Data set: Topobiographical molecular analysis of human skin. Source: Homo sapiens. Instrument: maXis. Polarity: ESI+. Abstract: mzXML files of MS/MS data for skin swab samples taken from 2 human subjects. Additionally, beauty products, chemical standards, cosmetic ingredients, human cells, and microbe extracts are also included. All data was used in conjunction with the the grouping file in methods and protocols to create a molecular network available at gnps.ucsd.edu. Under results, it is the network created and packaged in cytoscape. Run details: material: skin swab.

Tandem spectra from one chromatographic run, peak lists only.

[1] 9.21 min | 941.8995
x = [247.245,265.253,339.296,603.531,604.542,605.548,606.549,607.542,645.537,887.816,888.817,905.821,924.842,925.849]
intensity = [177,171,199,629,215,999,370,232,215,210,160,215,155,177]

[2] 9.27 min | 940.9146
x = [111.117,135.115,265.255,323.255,603.534,604.533,605.551,606.555,607.561,887.796,888.799,923.827,924.831,925.833]
intensity = [114,97,114,177,648,210,999,438,174,271,94,117,120,174]

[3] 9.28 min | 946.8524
x = [135.114,249.259,265.251,266.260,298.744,321.237,323.254,522.795,605.546,606.547,645.542,661.540,662.535,930.922]
intensity = [999,362,362,413,448,379,913,362,431,758,482,706,568,362]

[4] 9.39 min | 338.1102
x = [189.117,323.225,338.107]
intensity = [301,260,999]

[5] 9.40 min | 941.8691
x = [98.104,121.098,163.152,265.258,603.531,604.543,605.547,606.554,607.555,646.559,887.806,888.814,889.819,923.822]
intensity = [177,204,170,333,679,320,999,619,204,170,170,245,163,204]

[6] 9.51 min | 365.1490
x = [133.086,163.076,166.160,179.092,198.149,243.101,257.104,336.213]
intensity = [425,531,531,425,425,999,425,446]

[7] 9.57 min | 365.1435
x = [107.966,113.058,133.083,147.959,158.958,162.899,164.070,179.099,243.100,281.902,363.140,363.250]
intensity = [466,422,444,488,355,466,422,577,355,511,466,999]

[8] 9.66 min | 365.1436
x = [117.089,129.986,180.095,243.101,333.166,363.212]
intensity = [453,358,434,999,377,603]

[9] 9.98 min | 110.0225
x = [90.007,97.934,98.015,98.958,99.014,100.012,101.014,106.898]
intensity = [490,240,240,200,999,410,220,200]
